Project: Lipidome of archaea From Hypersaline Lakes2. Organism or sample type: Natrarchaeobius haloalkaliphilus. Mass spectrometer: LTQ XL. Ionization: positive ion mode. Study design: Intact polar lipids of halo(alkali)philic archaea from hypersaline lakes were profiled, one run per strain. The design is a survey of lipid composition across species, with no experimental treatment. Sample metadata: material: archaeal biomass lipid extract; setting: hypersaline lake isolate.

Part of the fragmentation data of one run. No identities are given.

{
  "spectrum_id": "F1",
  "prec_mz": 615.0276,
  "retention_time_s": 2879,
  "masses": [593.187, 591.557, 571.187, 503.098, 494.364, 481.090, 385.859, 363.748, 357.422, 341.827, 319.702, 313.354, 309.326, 295.707, 282.316, 273.803, 265.262, 250.986, 243.181, 221.191, 207.814, 133.177],
  "heights": [26, 6, 25, 100, 15, 7, 14, 19, 16, 35, 18, 13, 10, 7, 6, 11, 7, 6, 6, 15, 6, 9]
}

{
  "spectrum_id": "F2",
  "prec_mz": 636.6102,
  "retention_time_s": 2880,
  "masses": [629.140, 628.129, 626.888, 620.163, 606.804, 605.952, 584.817, 504.096, 503.094, 494.693, 399.481, 398.757, 383.244, 377.048, 339.672, 317.888, 295.734, 273.765, 251.863, 229.844, 221.130, 177.166],
  "heights": [10, 100, 11, 4, 5, 5, 6, 8, 44, 6, 4, 5, 4, 7, 7, 4, 8, 9, 7, 5, 5, 5]
}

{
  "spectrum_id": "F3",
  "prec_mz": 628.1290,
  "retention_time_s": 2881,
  "masses": [608.431, 606.694, 606.021, 584.186, 503.878, 502.945, 495.046, 494.295, 481.218, 450.463, 442.741, 441.451, 383.255, 376.851, 354.718, 353.290, 282.337, 265.273, 251.827, 243.215, 221.211, 177.116],
  "heights": [8, 10, 9, 11, 7, 100, 5, 13, 4, 4, 10, 4, 9, 9, 14, 4, 5, 11, 13, 4, 26, 6]
}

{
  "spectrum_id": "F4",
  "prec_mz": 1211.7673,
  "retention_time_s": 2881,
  "masses": [1167.780, 1123.601, 1106.773, 1105.965, 987.685, 925.312, 797.669, 793.423, 749.340, 705.407, 665.436, 661.565, 617.349, 573.104, 529.493, 485.329, 441.387, 397.404, 357.190, 353.220, 313.299, 309.383],
  "heights": [42, 40, 50, 44, 40, 43, 57, 40, 93, 65, 52, 68, 69, 43, 90, 61, 52, 42, 100, 90, 43, 72]
}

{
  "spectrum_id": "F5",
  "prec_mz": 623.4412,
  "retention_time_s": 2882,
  "masses": [616.133, 615.206, 614.157, 606.658, 593.658, 592.923, 571.674, 571.036, 502.888, 480.677, 385.837, 363.977, 357.317, 342.404, 341.800, 317.787, 313.327, 273.877, 251.818, 229.834, 221.195, 177.172],
  "heights": [6, 100, 9, 6, 5, 4, 7, 6, 29, 5, 8, 12, 6, 5, 6, 5, 4, 9, 7, 5, 5, 5]
}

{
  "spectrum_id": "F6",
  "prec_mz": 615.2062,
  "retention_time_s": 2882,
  "masses": [592.969, 591.568, 571.718, 570.838, 502.916, 494.945, 494.234, 480.802, 419.668, 385.815, 363.885, 357.231, 353.238, 341.932, 319.939, 317.771, 313.260, 309.276, 265.052, 221.280, 199.232, 133.169],
  "heights": [21, 8, 10, 21, 100, 15, 12, 13, 5, 16, 26, 16, 10, 35, 17, 5, 13, 8, 8, 32, 14, 7]
}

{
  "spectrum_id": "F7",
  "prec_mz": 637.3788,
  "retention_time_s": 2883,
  "masses": [629.690, 628.694, 628.088, 627.487, 620.430, 619.385, 606.014, 584.361, 504.015, 503.137, 494.314, 398.956, 383.291, 376.928, 354.919, 295.988, 273.856, 265.100, 251.870, 229.796, 221.253, 177.204],
  "heights": [8, 85, 100, 48, 8, 8, 6, 9, 7, 49, 4, 6, 4, 7, 4, 6, 7, 5, 8, 5, 5, 7]
}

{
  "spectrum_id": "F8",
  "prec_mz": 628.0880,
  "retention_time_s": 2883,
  "masses": [608.468, 606.893, 606.033, 583.833, 503.051, 494.337, 481.227, 450.124, 398.659, 383.429, 376.862, 354.874, 353.422, 317.714, 309.311, 273.842, 265.120, 251.753, 229.737, 221.216, 207.851, 177.121],
  "heights": [4, 5, 9, 7, 100, 17, 4, 4, 11, 6, 6, 8, 5, 5, 5, 13, 8, 18, 18, 15, 5, 8]
}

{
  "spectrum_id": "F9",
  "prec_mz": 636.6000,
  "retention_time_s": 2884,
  "masses": [628.765, 627.999, 627.020, 619.667, 606.803, 605.921, 584.701, 583.876, 503.575, 502.869, 494.295, 442.885, 420.886, 399.651, 398.796, 383.320, 377.463, 376.718, 355.016, 251.829, 229.809, 221.135],
  "heights": [53, 100, 23, 9, 8, 10, 7, 10, 30, 44, 7, 5, 9, 6, 9, 7, 6, 5, 10, 10, 9, 8]
}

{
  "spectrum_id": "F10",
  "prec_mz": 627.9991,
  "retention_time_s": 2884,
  "masses": [608.219, 605.951, 603.574, 584.010, 508.875, 502.989, 494.971, 494.354, 449.922, 441.208, 397.278, 383.228, 376.731, 355.059, 353.315, 295.716, 265.247, 243.209, 229.844, 221.163, 199.231, 133.139],
  "heights": [9, 10, 6, 14, 5, 100, 8, 19, 7, 6, 7, 6, 9, 10, 7, 7, 9, 8, 21, 16, 10, 8]
}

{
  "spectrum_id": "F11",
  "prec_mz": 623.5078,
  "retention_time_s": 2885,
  "masses": [615.685, 614.920, 606.650, 605.501, 593.205, 571.174, 561.740, 503.211, 495.005, 494.192, 480.933, 385.730, 363.949, 357.309, 342.032, 319.931, 313.385, 296.000, 273.819, 265.236, 221.198, 177.076],
  "heights": [41, 100, 8, 8, 9, 12, 4, 53, 5, 4, 6, 9, 17, 5, 14, 4, 6, 8, 9, 6, 5, 6]
}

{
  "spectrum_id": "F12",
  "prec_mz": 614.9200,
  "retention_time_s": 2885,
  "masses": [593.000, 591.008, 577.394, 570.810, 503.024, 480.537, 401.062, 385.835, 363.909, 357.328, 341.810, 339.656, 319.817, 317.768, 313.246, 309.254, 265.290, 243.282, 229.872, 221.204, 207.821, 133.177],
  "heights": [17, 5, 6, 16, 100, 7, 7, 8, 26, 13, 21, 6, 11, 5, 10, 15, 12, 5, 17, 14, 11, 8]
}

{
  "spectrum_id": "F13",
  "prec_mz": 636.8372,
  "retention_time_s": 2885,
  "masses": [629.124, 628.149, 627.156, 619.706, 618.754, 606.729, 584.743, 583.906, 575.202, 504.075, 503.064, 494.576, 398.733, 383.354, 376.877, 354.735, 317.695, 251.817, 229.796, 221.128, 177.121, 133.145],
  "heights": [13, 100, 17, 8, 4, 3, 4, 4, 3, 7, 34, 3, 4, 3, 5, 3, 3, 7, 4, 3, 3, 4]
}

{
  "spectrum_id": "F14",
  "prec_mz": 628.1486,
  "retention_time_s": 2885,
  "masses": [608.583, 606.309, 583.883, 564.536, 503.043, 495.041, 494.309, 420.791, 383.318, 376.789, 354.946, 354.273, 353.191, 339.336, 295.693, 273.804, 265.282, 251.720, 221.243, 207.822, 177.187, 133.141],
  "heights": [7, 10, 7, 5, 100, 6, 15, 9, 6, 14, 11, 10, 6, 9, 12, 12, 8, 8, 10, 6, 11, 7]
}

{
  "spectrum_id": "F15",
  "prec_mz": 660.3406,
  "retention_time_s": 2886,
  "masses": [652.258, 651.195, 642.777, 629.696, 628.939, 607.727, 607.035, 525.631, 524.893, 421.805, 406.364, 399.736, 385.361, 378.035, 355.905, 341.379, 317.911, 277.291, 273.845, 251.831, 221.253, 177.175],
  "heights": [10, 100, 3, 3, 3, 4, 4, 10, 14, 2, 8, 3, 3, 5, 4, 3, 3, 7, 5, 4, 4, 3]
}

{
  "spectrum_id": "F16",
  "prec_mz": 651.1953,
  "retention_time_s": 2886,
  "masses": [635.452, 629.152, 608.535, 607.658, 606.941, 525.492, 524.878, 516.473, 399.899, 385.244, 377.778, 355.962, 341.328, 333.931, 309.324, 295.815, 273.843, 265.277, 251.714, 229.783, 221.222, 177.142],
  "heights": [9, 36, 7, 13, 19, 42, 100, 14, 26, 15, 33, 48, 16, 16, 8, 17, 29, 11, 25, 20, 23, 13]
}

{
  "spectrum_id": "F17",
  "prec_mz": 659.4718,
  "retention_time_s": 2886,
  "masses": [652.257, 651.187, 642.712, 641.559, 629.248, 608.039, 606.994, 526.035, 525.064, 421.938, 399.959, 385.245, 378.021, 355.991, 341.268, 333.910, 295.770, 273.862, 265.260, 251.781, 221.191, 177.124],
  "heights": [7, 100, 7, 4, 11, 8, 7, 5, 45, 6, 10, 8, 11, 10, 7, 4, 5, 8, 5, 8, 6, 5]
}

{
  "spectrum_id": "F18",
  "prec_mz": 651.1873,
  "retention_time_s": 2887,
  "masses": [635.468, 629.118, 607.110, 605.617, 597.804, 553.897, 531.791, 526.041, 525.014, 516.367, 421.689, 399.829, 385.245, 377.900, 355.887, 353.061, 341.269, 333.969, 273.859, 251.881, 177.209, 133.174],
  "heights": [14, 18, 17, 6, 7, 9, 9, 7, 100, 20, 7, 13, 12, 21, 24, 6, 13, 11, 12, 16, 10, 6]
}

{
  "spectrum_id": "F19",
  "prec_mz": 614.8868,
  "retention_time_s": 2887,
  "masses": [593.600, 592.916, 591.708, 571.155, 503.051, 495.225, 494.349, 481.076, 385.787, 363.895, 357.148, 341.931, 319.819, 313.376, 295.807, 273.788, 265.090, 251.760, 230.274, 221.279, 199.015, 177.191],
  "heights": [12, 7, 6, 24, 100, 6, 16, 8, 7, 22, 16, 39, 19, 7, 10, 10, 13, 21, 6, 22, 6, 11]
}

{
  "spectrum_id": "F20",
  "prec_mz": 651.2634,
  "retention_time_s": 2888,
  "masses": [635.507, 629.225, 608.294, 607.106, 525.078, 516.504, 487.681, 399.941, 385.430, 378.418, 377.734, 355.796, 353.266, 341.305, 333.667, 317.736, 295.859, 273.767, 265.207, 251.812, 221.158, 133.085],
  "heights": [20, 23, 10, 29, 100, 16, 9, 11, 25, 12, 33, 39, 8, 12, 12, 14, 9, 17, 12, 31, 22, 9]
}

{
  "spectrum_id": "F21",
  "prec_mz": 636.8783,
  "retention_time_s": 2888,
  "masses": [629.202, 628.210, 627.051, 619.630, 618.660, 605.903, 584.852, 583.957, 504.123, 503.121, 494.229, 420.898, 398.960, 383.438, 376.693, 317.925, 295.774, 273.726, 265.264, 221.216, 177.214, 133.160],
  "heights": [16, 100, 17, 7, 3, 3, 4, 4, 5, 37, 3, 4, 6, 4, 5, 4, 8, 4, 3, 5, 4, 4]
}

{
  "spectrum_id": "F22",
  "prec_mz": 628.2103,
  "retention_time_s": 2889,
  "masses": [606.337, 584.123, 503.964, 503.041, 494.568, 458.667, 405.950, 398.897, 383.683, 376.805, 355.037, 353.245, 339.090, 317.841, 309.144, 273.704, 265.225, 229.898, 221.128, 207.798, 177.207, 133.177],
  "heights": [13, 12, 4, 100, 13, 7, 3, 10, 7, 6, 8, 8, 7, 4, 4, 10, 5, 11, 14, 4, 8, 6]
}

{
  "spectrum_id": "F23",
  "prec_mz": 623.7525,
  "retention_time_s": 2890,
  "masses": [615.661, 614.925, 613.231, 607.098, 606.217, 605.203, 593.243, 571.186, 504.186, 503.165, 407.980, 385.984, 363.889, 357.173, 342.398, 341.707, 317.824, 295.800, 273.837, 229.767, 221.193, 133.158],
  "heights": [44, 100, 5, 4, 5, 7, 6, 7, 3, 35, 4, 8, 9, 5, 4, 5, 3, 5, 7, 3, 6, 4]
}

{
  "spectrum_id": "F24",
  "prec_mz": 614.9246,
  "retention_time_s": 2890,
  "masses": [593.602, 592.870, 571.038, 503.486, 502.886, 494.336, 480.974, 407.402, 385.714, 363.770, 357.242, 353.353, 341.986, 319.892, 313.254, 295.764, 273.808, 265.277, 251.729, 221.240, 177.177, 133.173],
  "heights": [13, 24, 37, 20, 100, 15, 16, 12, 15, 23, 16, 14, 51, 14, 15, 12, 19, 10, 32, 22, 19, 15]
}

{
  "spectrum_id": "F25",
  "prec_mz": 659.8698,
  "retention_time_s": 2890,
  "masses": [652.200, 651.230, 642.683, 629.283, 607.776, 606.954, 526.142, 525.104, 516.307, 421.896, 399.805, 385.323, 378.020, 356.014, 341.301, 333.853, 277.181, 273.797, 251.854, 229.748, 221.175, 177.136],
  "heights": [11, 100, 4, 6, 5, 3, 5, 29, 3, 4, 5, 5, 7, 6, 4, 3, 3, 6, 5, 4, 5, 4]
}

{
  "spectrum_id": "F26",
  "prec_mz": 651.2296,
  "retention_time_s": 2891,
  "masses": [640.710, 635.389, 629.193, 606.968, 605.083, 525.610, 524.884, 516.986, 516.357, 399.706, 385.442, 377.915, 355.943, 353.364, 341.316, 333.832, 317.761, 309.330, 273.776, 265.314, 251.856, 221.230],
  "heights": [12, 28, 28, 29, 12, 46, 100, 13, 30, 37, 22, 32, 55, 16, 12, 12, 14, 11, 10, 17, 22, 24]
}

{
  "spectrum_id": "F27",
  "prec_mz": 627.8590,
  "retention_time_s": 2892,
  "masses": [608.479, 606.058, 583.167, 564.516, 513.698, 503.091, 494.437, 458.734, 450.270, 428.035, 398.769, 383.651, 376.810, 354.720, 353.280, 317.806, 296.157, 265.294, 221.053, 207.754, 177.154, 133.132],
  "heights": [7, 7, 5, 5, 4, 100, 19, 6, 4, 5, 8, 12, 14, 11, 8, 5, 5, 12, 5, 4, 14, 10]
}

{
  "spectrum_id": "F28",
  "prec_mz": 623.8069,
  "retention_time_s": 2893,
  "masses": [616.069, 615.154, 614.167, 613.084, 606.607, 605.004, 593.734, 592.916, 571.227, 503.569, 502.870, 480.731, 407.875, 385.781, 363.840, 357.291, 341.987, 313.302, 265.211, 221.166, 177.182, 133.131],
  "heights": [6, 100, 10, 4, 4, 4, 4, 3, 5, 15, 19, 3, 5, 5, 4, 4, 7, 3, 3, 4, 4, 3]
}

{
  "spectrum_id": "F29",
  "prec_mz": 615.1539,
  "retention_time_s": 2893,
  "masses": [593.288, 571.072, 549.158, 502.996, 494.535, 481.437, 480.744, 430.012, 407.497, 385.793, 363.760, 357.384, 341.811, 326.316, 319.852, 317.971, 309.193, 265.254, 229.782, 221.254, 177.229, 133.065],
  "heights": [25, 37, 11, 100, 35, 8, 15, 8, 9, 23, 23, 21, 35, 8, 22, 12, 14, 17, 35, 28, 10, 15]
}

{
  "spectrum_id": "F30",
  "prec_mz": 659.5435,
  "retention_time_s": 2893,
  "masses": [652.244, 651.211, 642.578, 629.265, 607.205, 526.057, 525.145, 443.942, 421.961, 400.056, 385.365, 377.795, 355.981, 341.386, 333.802, 317.947, 295.849, 265.195, 229.880, 221.280, 207.923, 133.067],
  "heights": [10, 100, 4, 10, 12, 8, 42, 3, 7, 12, 6, 6, 10, 6, 3, 5, 6, 4, 7, 8, 4, 3]
}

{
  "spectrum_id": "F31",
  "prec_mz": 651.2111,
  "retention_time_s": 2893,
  "masses": [635.549, 629.057, 608.477, 607.332, 525.073, 516.343, 481.234, 444.102, 385.286, 377.758, 355.817, 341.403, 339.986, 333.847, 309.320, 273.318, 265.260, 251.733, 243.306, 229.750, 221.226, 207.759],
  "heights": [24, 18, 9, 34, 100, 12, 12, 9, 22, 29, 18, 14, 8, 17, 8, 18, 23, 26, 7, 22, 28, 12]
}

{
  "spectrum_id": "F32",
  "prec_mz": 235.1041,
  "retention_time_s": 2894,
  "masses": [218.211, 216.979, 207.239, 147.092],
  "heights": [16, 100, 20, 5]
}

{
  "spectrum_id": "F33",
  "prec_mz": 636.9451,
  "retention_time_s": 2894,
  "masses": [629.201, 628.241, 627.426, 620.336, 619.338, 618.410, 606.227, 585.139, 584.076, 504.053, 503.095, 494.235, 420.950, 398.785, 383.409, 376.666, 354.675, 339.408, 265.230, 251.772, 229.765, 221.136],
  "heights": [17, 100, 28, 5, 10, 4, 7, 4, 6, 6, 43, 4, 5, 6, 6, 5, 3, 4, 4, 8, 4, 5]
}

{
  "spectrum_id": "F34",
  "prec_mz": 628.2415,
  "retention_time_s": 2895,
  "masses": [608.547, 606.434, 605.751, 583.952, 575.011, 503.044, 494.605, 481.182, 458.889, 398.884, 383.361, 376.849, 354.955, 353.140, 339.379, 309.203, 273.753, 265.190, 243.224, 199.231, 177.131, 133.114],
  "heights": [7, 9, 9, 20, 5, 100, 29, 9, 6, 7, 8, 12, 7, 5, 10, 11, 26, 11, 8, 7, 13, 8]
}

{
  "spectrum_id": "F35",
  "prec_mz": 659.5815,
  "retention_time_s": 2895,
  "masses": [652.225, 651.179, 642.700, 629.786, 628.962, 607.151, 525.645, 524.921, 422.038, 399.763, 385.409, 377.841, 356.041, 341.266, 333.986, 295.718, 273.847, 265.295, 251.836, 229.809, 221.273, 177.172],
  "heights": [11, 100, 5, 4, 6, 9, 16, 24, 7, 8, 6, 8, 9, 5, 5, 5, 11, 5, 7, 6, 7, 5]
}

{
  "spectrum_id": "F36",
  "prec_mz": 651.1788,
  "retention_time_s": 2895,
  "masses": [635.587, 629.042, 607.460, 525.072, 516.535, 421.928, 399.908, 385.440, 378.454, 377.706, 355.897, 341.357, 333.868, 317.794, 295.714, 282.301, 273.756, 265.169, 251.823, 229.789, 221.219, 177.224],
  "heights": [20, 30, 10, 100, 27, 15, 18, 13, 15, 12, 29, 14, 20, 13, 25, 16, 11, 16, 20, 25, 26, 13]
}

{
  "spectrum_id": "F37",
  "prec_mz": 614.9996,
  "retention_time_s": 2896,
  "masses": [593.269, 570.963, 503.025, 494.527, 480.949, 385.895, 364.437, 363.796, 357.330, 353.246, 341.841, 320.005, 317.742, 313.310, 309.286, 273.794, 265.288, 251.779, 229.777, 221.239, 177.211, 133.146],
  "heights": [18, 14, 100, 12, 16, 21, 8, 18, 15, 8, 20, 12, 9, 9, 10, 13, 15, 14, 22, 20, 18, 11]
}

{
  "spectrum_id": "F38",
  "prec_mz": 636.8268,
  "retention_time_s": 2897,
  "masses": [629.203, 628.242, 627.383, 620.294, 619.191, 618.314, 606.077, 584.694, 583.900, 502.838, 494.711, 420.917, 399.002, 383.376, 377.819, 376.918, 339.392, 317.743, 295.935, 229.961, 221.082, 133.047],
  "heights": [20, 100, 28, 7, 11, 3, 6, 5, 4, 31, 4, 4, 5, 5, 3, 5, 5, 4, 6, 6, 4, 4]
}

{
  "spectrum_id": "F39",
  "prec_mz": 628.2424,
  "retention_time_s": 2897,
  "masses": [608.524, 606.922, 606.032, 584.109, 562.167, 503.969, 502.980, 494.212, 398.469, 397.303, 383.417, 377.026, 354.792, 339.369, 332.732, 309.180, 273.965, 265.224, 251.752, 243.258, 221.168, 177.170],
  "heights": [7, 8, 7, 13, 6, 11, 100, 23, 9, 5, 6, 19, 10, 8, 4, 5, 11, 11, 19, 9, 13, 13]
}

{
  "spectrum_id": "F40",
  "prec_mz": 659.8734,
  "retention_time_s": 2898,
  "masses": [652.290, 651.267, 650.596, 642.845, 629.303, 607.764, 607.003, 526.087, 525.041, 421.989, 399.859, 385.323, 377.881, 356.057, 341.391, 295.780, 273.921, 265.222, 251.851, 229.818, 221.185, 177.210],
  "heights": [11, 100, 8, 5, 7, 5, 6, 6, 30, 6, 5, 5, 7, 5, 4, 5, 5, 4, 5, 5, 7, 4]
}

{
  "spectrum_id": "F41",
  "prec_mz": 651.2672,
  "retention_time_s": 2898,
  "masses": [635.462, 629.043, 607.700, 606.893, 525.024, 508.442, 399.776, 385.456, 378.397, 377.689, 355.924, 353.287, 341.315, 333.767, 295.769, 283.310, 273.859, 265.194, 251.747, 229.739, 221.281, 177.130],
  "heights": [12, 22, 7, 20, 100, 7, 11, 15, 10, 19, 35, 8, 8, 10, 11, 11, 11, 8, 13, 22, 17, 13]
}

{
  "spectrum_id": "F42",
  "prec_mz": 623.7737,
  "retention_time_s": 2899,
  "masses": [615.680, 614.985, 614.055, 613.078, 606.247, 605.314, 592.937, 571.156, 504.134, 503.117, 481.065, 407.731, 385.788, 364.037, 357.252, 341.993, 313.379, 295.775, 273.832, 251.807, 221.243, 177.061],
  "heights": [52, 100, 23, 11, 6, 9, 6, 10, 7, 38, 6, 5, 5, 9, 7, 9, 5, 6, 7, 11, 5, 6]
}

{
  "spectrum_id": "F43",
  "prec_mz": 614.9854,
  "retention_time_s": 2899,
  "masses": [608.641, 604.828, 593.039, 591.789, 570.983, 503.607, 502.866, 480.843, 385.920, 363.733, 353.275, 342.417, 341.750, 319.978, 313.355, 273.720, 265.260, 251.785, 243.215, 229.819, 221.274, 133.086],
  "heights": [10, 11, 27, 13, 13, 25, 100, 32, 20, 19, 12, 10, 22, 26, 13, 22, 10, 23, 16, 28, 37, 16]
}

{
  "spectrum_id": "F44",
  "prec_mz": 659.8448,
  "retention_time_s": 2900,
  "masses": [652.253, 651.245, 650.150, 642.773, 629.174, 608.262, 607.246, 526.012, 525.133, 516.528, 421.888, 399.672, 385.364, 378.030, 355.973, 341.197, 317.777, 309.184, 273.760, 229.789, 221.274, 177.120],
  "heights": [10, 100, 4, 4, 6, 4, 7, 5, 26, 5, 4, 4, 5, 9, 6, 4, 4, 3, 5, 6, 5, 4]
}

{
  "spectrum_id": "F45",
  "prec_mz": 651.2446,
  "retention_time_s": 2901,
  "masses": [635.538, 628.933, 607.199, 525.511, 524.810, 516.660, 502.925, 399.891, 385.361, 377.979, 355.872, 341.357, 333.838, 295.788, 273.969, 265.189, 251.918, 243.300, 229.805, 221.266, 207.801, 177.129],
  "heights": [17, 31, 28, 34, 100, 21, 12, 24, 18, 34, 32, 29, 20, 19, 26, 17, 38, 12, 24, 29, 15, 15]
}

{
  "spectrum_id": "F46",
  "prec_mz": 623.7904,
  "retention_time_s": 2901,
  "masses": [616.164, 615.168, 613.852, 612.987, 606.735, 605.193, 593.764, 592.852, 570.933, 503.573, 502.879, 481.470, 407.687, 386.039, 363.862, 357.265, 342.035, 273.814, 265.215, 251.841, 229.803, 177.061],
  "heights": [7, 100, 15, 6, 3, 6, 3, 4, 5, 12, 18, 3, 4, 5, 5, 4, 8, 5, 4, 5, 3, 4]
}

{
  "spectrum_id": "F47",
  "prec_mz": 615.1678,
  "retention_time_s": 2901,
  "masses": [593.047, 571.062, 524.461, 502.971, 494.483, 480.802, 472.240, 385.793, 357.394, 341.889, 319.695, 317.745, 313.296, 296.028, 265.207, 251.765, 243.160, 229.764, 221.186, 207.764, 199.113, 133.135],
  "heights": [13, 16, 8, 100, 16, 17, 7, 11, 12, 30, 8, 11, 11, 10, 12, 22, 7, 12, 15, 14, 9, 13]
}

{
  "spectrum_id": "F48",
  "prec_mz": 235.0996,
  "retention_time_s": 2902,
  "masses": [217.085, 207.266, 132.965],
  "heights": [100, 14, 3]
}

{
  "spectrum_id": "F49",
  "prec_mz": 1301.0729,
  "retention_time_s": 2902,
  "masses": [1284.882, 1283.868, 1283.260, 1281.891, 1265.954, 1239.978, 1031.782, 1020.053, 793.420, 749.345, 705.424, 661.438, 617.380, 573.379, 529.396, 485.431, 441.358, 397.259, 385.301, 353.212, 341.377, 309.198],
  "heights": [66, 100, 15, 3, 2, 5, 4, 2, 3, 3, 6, 4, 5, 5, 3, 4, 5, 4, 7, 4, 5, 4]
}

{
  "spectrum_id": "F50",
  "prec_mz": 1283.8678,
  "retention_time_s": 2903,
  "masses": [1240.657, 1239.719, 1196.963, 1195.856, 1177.971, 1133.806, 1107.752, 1031.565, 925.549, 913.791, 837.730, 749.731, 706.586, 705.555, 649.284, 617.394, 573.448, 562.729, 529.303, 441.184, 385.339, 353.291],
  "heights": [34, 75, 46, 62, 51, 49, 54, 96, 39, 70, 28, 84, 28, 34, 36, 100, 36, 33, 49, 50, 57, 83]
}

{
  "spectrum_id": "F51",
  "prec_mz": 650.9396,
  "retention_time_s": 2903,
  "masses": [635.332, 629.144, 607.002, 525.064, 516.485, 399.887, 385.404, 383.777, 377.911, 356.369, 341.323, 333.820, 317.710, 309.143, 283.248, 265.285, 251.811, 243.234, 229.795, 221.186, 207.847, 177.196],
  "heights": [17, 16, 12, 100, 29, 27, 19, 12, 17, 12, 15, 15, 13, 13, 8, 17, 21, 8, 25, 23, 8, 14]
}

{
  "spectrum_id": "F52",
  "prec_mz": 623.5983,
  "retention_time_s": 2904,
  "masses": [615.207, 614.129, 613.128, 606.310, 605.239, 604.341, 593.782, 593.003, 571.141, 502.878, 481.108, 407.734, 386.405, 385.742, 364.069, 357.293, 342.022, 319.992, 273.735, 251.885, 229.849, 177.100],
  "heights": [100, 17, 15, 8, 8, 3, 5, 5, 9, 20, 4, 4, 3, 5, 7, 4, 9, 5, 6, 6, 4, 4]
}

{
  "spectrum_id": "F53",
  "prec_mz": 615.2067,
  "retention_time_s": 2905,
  "masses": [592.964, 570.968, 503.079, 494.556, 480.999, 472.723, 385.799, 363.784, 357.406, 353.161, 342.384, 341.711, 339.924, 319.927, 309.337, 295.749, 273.901, 265.193, 251.792, 243.172, 221.274, 133.129],
  "heights": [25, 20, 100, 13, 36, 10, 13, 18, 11, 10, 11, 24, 13, 10, 12, 12, 15, 13, 20, 13, 18, 15]
}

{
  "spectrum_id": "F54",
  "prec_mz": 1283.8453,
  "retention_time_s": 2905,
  "masses": [1276.008, 1239.803, 1196.805, 1177.723, 1151.801, 1089.367, 1031.598, 975.439, 943.679, 825.693, 799.645, 782.217, 705.571, 661.453, 649.333, 617.384, 573.408, 531.831, 485.281, 443.272, 397.251, 385.282],
  "heights": [33, 100, 43, 28, 39, 55, 56, 70, 48, 33, 31, 42, 37, 43, 39, 63, 49, 39, 30, 35, 94, 54]
}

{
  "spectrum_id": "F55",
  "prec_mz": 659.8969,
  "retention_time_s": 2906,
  "masses": [652.645, 651.702, 650.903, 643.197, 642.191, 629.301, 608.313, 607.299, 526.182, 525.115, 421.894, 400.007, 385.419, 377.808, 355.771, 341.292, 309.318, 295.811, 273.789, 265.218, 251.809, 221.182],
  "heights": [3, 52, 100, 3, 5, 8, 4, 8, 3, 41, 5, 13, 4, 7, 6, 5, 4, 8, 8, 5, 5, 7]
}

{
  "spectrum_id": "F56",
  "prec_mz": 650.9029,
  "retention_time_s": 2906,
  "masses": [635.628, 635.025, 606.834, 585.127, 552.740, 525.557, 524.853, 516.559, 450.010, 421.876, 397.342, 378.130, 356.014, 341.390, 333.747, 309.351, 273.696, 265.161, 251.725, 238.270, 221.252, 133.066],
  "heights": [8, 8, 14, 12, 8, 26, 100, 29, 9, 11, 10, 15, 28, 16, 17, 13, 25, 9, 13, 8, 18, 10]
}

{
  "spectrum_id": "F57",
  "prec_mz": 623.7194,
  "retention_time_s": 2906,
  "masses": [615.662, 615.032, 614.320, 613.261, 606.476, 605.659, 604.861, 593.253, 571.164, 503.885, 503.099, 481.106, 385.908, 363.944, 357.232, 341.801, 317.810, 295.798, 273.860, 265.277, 251.800, 221.246],
  "heights": [51, 100, 32, 24, 6, 12, 11, 9, 12, 7, 42, 10, 9, 12, 6, 7, 7, 9, 10, 6, 9, 7]
}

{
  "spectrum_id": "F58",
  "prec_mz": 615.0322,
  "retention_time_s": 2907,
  "masses": [605.330, 604.413, 593.247, 571.113, 561.428, 503.029, 494.436, 480.797, 385.815, 363.839, 357.237, 353.259, 341.665, 319.866, 309.247, 295.813, 273.888, 267.334, 265.334, 251.717, 221.112, 133.140],
  "heights": [11, 11, 18, 24, 10, 100, 12, 38, 18, 24, 13, 12, 34, 15, 9, 12, 16, 10, 12, 28, 19, 13]
}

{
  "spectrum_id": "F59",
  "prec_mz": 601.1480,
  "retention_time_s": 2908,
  "masses": [579.109, 556.884, 548.025, 535.002, 504.044, 502.997, 494.253, 393.777, 371.728, 353.233, 349.817, 329.338, 327.766, 309.285, 305.900, 285.239, 265.178, 251.765, 221.153, 199.255, 177.196, 133.174],
  "heights": [18, 11, 5, 5, 4, 100, 9, 7, 10, 5, 16, 8, 25, 4, 12, 14, 7, 14, 14, 5, 9, 6]
}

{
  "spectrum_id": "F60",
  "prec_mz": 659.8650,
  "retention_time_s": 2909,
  "masses": [652.710, 651.706, 651.029, 650.378, 642.239, 629.298, 607.252, 526.106, 525.143, 517.100, 422.005, 399.966, 385.213, 377.961, 356.022, 341.365, 295.685, 265.227, 251.760, 229.828, 221.207, 177.171],
  "heights": [6, 59, 100, 29, 6, 8, 10, 6, 46, 4, 5, 9, 6, 11, 9, 6, 4, 5, 9, 5, 9, 6]
}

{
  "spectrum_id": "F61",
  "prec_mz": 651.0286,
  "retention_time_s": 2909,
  "masses": [635.398, 629.021, 607.940, 606.949, 585.235, 526.045, 525.019, 516.335, 421.929, 399.853, 385.245, 377.985, 355.917, 341.288, 333.905, 295.820, 295.193, 265.130, 251.916, 229.806, 221.122, 199.249],
  "heights": [20, 17, 6, 19, 8, 6, 100, 10, 11, 7, 11, 14, 30, 9, 16, 11, 9, 11, 17, 25, 12, 9]
}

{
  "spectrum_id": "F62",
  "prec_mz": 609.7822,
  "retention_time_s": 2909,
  "masses": [601.620, 600.926, 592.434, 591.460, 579.664, 578.992, 557.176, 502.905, 494.271, 415.924, 394.010, 371.748, 350.021, 329.160, 327.936, 295.765, 273.824, 251.886, 229.766, 221.238, 177.194, 133.163],
  "heights": [54, 100, 5, 10, 3, 3, 8, 17, 3, 5, 5, 4, 7, 4, 7, 5, 4, 5, 3, 4, 4, 3]
}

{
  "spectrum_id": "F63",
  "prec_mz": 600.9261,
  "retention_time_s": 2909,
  "masses": [579.239, 557.180, 503.491, 502.840, 494.480, 397.158, 393.742, 371.781, 353.403, 349.893, 329.191, 327.877, 309.197, 295.683, 285.310, 273.783, 265.144, 251.714, 221.260, 199.223, 177.067, 133.095],
  "heights": [32, 34, 51, 100, 24, 6, 15, 22, 6, 32, 19, 49, 11, 11, 14, 21, 15, 20, 27, 8, 21, 10]
}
